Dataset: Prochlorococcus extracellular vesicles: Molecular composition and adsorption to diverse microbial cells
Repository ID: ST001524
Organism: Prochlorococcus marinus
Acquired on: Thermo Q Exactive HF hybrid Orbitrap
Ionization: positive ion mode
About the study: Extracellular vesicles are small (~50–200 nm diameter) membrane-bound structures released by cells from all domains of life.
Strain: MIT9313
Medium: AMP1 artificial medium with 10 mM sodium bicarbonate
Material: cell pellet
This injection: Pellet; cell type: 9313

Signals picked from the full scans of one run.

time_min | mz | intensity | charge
6.41 | 245.113 | 9.2e4 | -
6.41 | 288.944 | 6.7e4 | -
6.42 | 263.124 | 2.6e5 | -
6.44 | 167.089 | 1.2e5 | -
6.47 | 115.123 | 1.3e5 | -
6.47 | 150.066 | 1.1e5 | -
6.47 | 170.117 | 6.7e4 | -
6.49 | 285.106 | 1.8e5 | -
6.50 | 243.288 | 2.5e5 | -
6.50 | 276.196 | 1.5e5 | -
6.50 | 193.134 | 1.2e5 | -
6.50 | 215.175 | 8.0e4 | -
6.52 | 174.137 | 3.1e5 | -
6.52 | 128.131 | 1.7e5 | -
6.52 | 153.102 | 9.4e4 | -
6.57 | 229.191 | 2.4e5 | -
6.60 | 261.121 | 1.2e5 | -
6.61 | 199.181 | 4.0e5 | -
6.61 | 313.176 | 1.1e5 | -
6.61 | 210.160 | 1.1e5 | -
6.69 | 298.114 | 8.0e4 | -
6.71 | 423.183 | 9.5e4 | -
6.72 | 439.102 | 1.0e5 | -
6.72 | 172.976 | 8.4e4 | -
6.77 | 197.091 | 9.8e4 | -
6.79 | 413.258 | 3.0e5 | 1
6.80 | 119.120 | 1.3e5 | -
6.80 | 207.133 | 1.0e5 | -
6.80 | 346.161 | 9.0e4 | -
6.80 | 211.144 | 9.0e4 | -
6.80 | 182.129 | 7.1e4 | -
6.80 | 120.127 | 6.5e4 | -
6.82 | 386.153 | 9.0e4 | -
6.84 | 130.061 | 1.1e5 | -
6.87 | 364.172 | 3.2e5 | -
7.01 | 130.159 | 3.1e5 | -
7.01 | 331.223 | 1.1e5 | -
7.01 | 154.072 | 9.2e4 | -
7.04 | 164.074 | 1.8e5 | -
7.06 | 274.122 | 1.4e5 | -
7.09 | 455.189 | 1.2e5 | -
7.09 | 120.973 | 7.3e4 | -
7.10 | 250.080 | 3.3e5 | 1
7.10 | 228.098 | 3.1e5 | -
7.10 | 286.122 | 1.3e5 | -
7.15 | 155.129 | 1.0e5 | -
7.17 | 266.054 | 7.3e4 | -
7.17 | 138.078 | 6.6e4 | -
7.18 | 143.120 | 1.5e5 | -
7.25 | 183.143 | 7.0e4 | -
7.25 | 122.547 | 6.7e4 | -
7.28 | 206.103 | 1.3e5 | -
7.28 | 116.071 | 7.3e4 | -
7.29 | 250.051 | 3.5e5 | -
7.29 | 144.102 | 2.2e5 | -
7.29 | 157.108 | 1.7e5 | -
7.29 | 274.057 | 1.2e5 | -
7.29 | 126.077 | 7.5e4 | -
7.32 | 211.093 | 9.7e4 | -
7.32 | 167.068 | 6.9e4 | -
7.34 | 134.033 | 1.2e5 | -
7.34 | 182.032 | 7.1e4 | -
7.36 | 209.052 | 1.7e5 | -
7.36 | 398.077 | 1.2e5 | -
7.37 | 587.453 | 1.3e5 | 1
7.37 | 210.059 | 7.4e4 | -
7.37 | 193.002 | 7.1e4 | -
7.39 | 192.062 | 2.6e5 | -
7.39 | 129.066 | 1.2e5 | -
7.39 | 180.051 | 1.1e5 | -
7.39 | 127.073 | 1.0e5 | -
7.39 | 182.078 | 9.9e4 | -
7.39 | 166.083 | 8.9e4 | -
7.40 | 94.546 | 9.3e4 | -
7.40 | 252.119 | 6.8e4 | -
7.42 | 131.118 | 3.9e5 | -
7.42 | 397.127 | 7.1e4 | -
7.44 | 105.066 | 7.1e4 | -
7.45 | 165.060 | 5.4e5 | -
7.45 | 141.051 | 3.0e5 | -
7.45 | 228.207 | 1.5e5 | -
7.45 | 298.097 | 1.2e5 | -
7.45 | 354.337 | 1.0e5 | -
7.47 | 449.147 | 3.4e5 | -
7.47 | 255.091 | 2.5e5 | -
7.47 | 349.088 | 1.3e5 | -
7.47 | 141.077 | 1.1e5 | -
7.47 | 115.051 | 6.7e4 | -
7.48 | 134.071 | 2.0e5 | -
7.48 | 208.021 | 1.3e5 | -
7.48 | 127.098 | 1.1e5 | -
7.48 | 98.061 | 8.4e4 | -
7.48 | 123.075 | 7.8e4 | -
7.48 | 159.113 | 6.8e4 | -
7.48 | 218.104 | 6.6e4 | -
7.50 | 126.066 | 6.3e5 | -
7.50 | 113.071 | 6.2e5 | -
7.50 | 163.098 | 5.9e5 | -
7.50 | 125.108 | 5.5e5 | -
7.50 | 172.116 | 5.4e5 | -
7.50 | 137.082 | 5.3e5 | -
7.50 | 154.097 | 4.5e5 | -
7.50 | 149.082 | 4.4e5 | -
7.50 | 152.082 | 4.1e5 | -
7.50 | 138.066 | 3.9e5 | -
7.50 | 531.201 | 3.5e5 | 1
7.50 | 150.103 | 3.2e5 | -
7.50 | 148.087 | 3.1e5 | -
7.50 | 86.072 | 3.1e5 | -
7.50 | 179.093 | 3.0e5 | -
7.50 | 176.093 | 2.6e5 | -
7.50 | 165.114 | 2.3e5 | -
7.50 | 188.093 | 2.2e5 | -
7.50 | 202.109 | 2.0e5 | -
7.50 | 113.082 | 1.9e5 | -
7.50 | 127.050 | 1.9e5 | -
7.50 | 191.093 | 1.9e5 | -
7.50 | 178.109 | 1.7e5 | -
7.50 | 135.067 | 1.7e5 | -
7.50 | 381.110 | 1.6e5 | -
7.50 | 169.108 | 1.5e5 | -
7.50 | 463.163 | 1.4e5 | -
7.50 | 177.077 | 1.3e5 | -
7.50 | 161.082 | 1.2e5 | -
7.50 | 182.092 | 1.2e5 | -
7.50 | 223.192 | 1.2e5 | -
7.50 | 157.097 | 1.1e5 | -
7.50 | 207.124 | 1.1e5 | -
7.50 | 178.098 | 1.1e5 | -
7.50 | 226.211 | 1.1e5 | -
7.50 | 187.098 | 1.0e5 | -
7.50 | 236.124 | 1.0e5 | -
7.50 | 168.077 | 1.0e5 | -
7.50 | 216.124 | 9.6e4 | -
7.50 | 206.025 | 9.3e4 | -
7.50 | 152.093 | 9.2e4 | -
7.50 | 205.119 | 9.0e4 | -
7.50 | 205.109 | 8.9e4 | -
7.50 | 195.088 | 8.7e4 | -
7.50 | 139.050 | 8.4e4 | -
7.50 | 180.113 | 8.3e4 | -
7.50 | 192.088 | 8.2e4 | -
7.50 | 208.181 | 8.0e4 | -
7.50 | 204.124 | 7.9e4 | -
7.50 | 128.071 | 7.7e4 | -
7.50 | 183.124 | 7.7e4 | -
7.50 | 173.082 | 7.6e4 | -
7.50 | 192.124 | 7.3e4 | -
7.50 | 152.071 | 7.1e4 | -
7.50 | 304.163 | 7.0e4 | -
7.50 | 211.119 | 6.8e4 | -
7.50 | 208.170 | 6.7e4 | -
7.50 | 154.061 | 6.6e4 | -
7.51 | 86.097 | 7.6e5 | -
7.51 | 187.108 | 5.5e5 | 1
7.51 | 330.239 | 8.2e4 | -
7.51 | 245.063 | 7.2e4 | -
7.53 | 227.065 | 5.1e5 | 1
7.53 | 165.054 | 1.5e5 | -
7.53 | 268.079 | 1.5e5 | -
7.53 | 225.982 | 1.3e5 | -
7.53 | 105.074 | 1.3e5 | -
7.53 | 215.094 | 1.2e5 | -
7.53 | 82.014 | 8.0e4 | -
7.53 | 267.045 | 6.9e4 | -
7.55 | 142.119 | 2.5e5 | -
7.55 | 217.118 | 2.3e5 | -
7.55 | 179.054 | 1.3e5 | -
7.55 | 95.024 | 1.2e5 | -
7.55 | 211.181 | 9.7e4 | -
7.55 | 277.151 | 9.2e4 | -
7.55 | 183.064 | 8.9e4 | -
7.55 | 444.271 | 7.9e4 | -
7.55 | 199.041 | 7.6e4 | -
7.55 | 197.103 | 7.4e4 | -
7.55 | 537.166 | 6.8e4 | -
7.56 | 219.134 | 7.7e5 | 1
7.56 | 139.018 | 5.4e5 | -
7.56 | 140.045 | 4.1e5 | -
7.56 | 224.128 | 2.7e5 | -
7.56 | 275.091 | 2.4e5 | -
7.56 | 98.080 | 1.8e5 | -
7.56 | 186.124 | 1.7e5 | -
7.56 | 213.123 | 1.4e5 | -
7.56 | 113.035 | 1.2e5 | -
7.56 | 227.980 | 1.2e5 | -
7.56 | 208.133 | 1.1e5 | -
7.56 | 173.128 | 9.4e4 | -
7.58 | 130.086 | 7.8e5 | -
7.58 | 225.207 | 7.5e5 | -
7.58 | 114.067 | 6.3e5 | -
7.58 | 87.056 | 5.7e5 | -
7.58 | 142.098 | 4.6e5 | -
7.58 | 138.103 | 3.3e5 | -
7.58 | 100.087 | 3.3e5 | -
7.58 | 168.113 | 3.3e5 | -
7.58 | 116.082 | 2.9e5 | -
7.58 | 244.111 | 2.9e5 | -
7.58 | 99.075 | 2.7e5 | -
7.58 | 115.087 | 2.6e5 | -
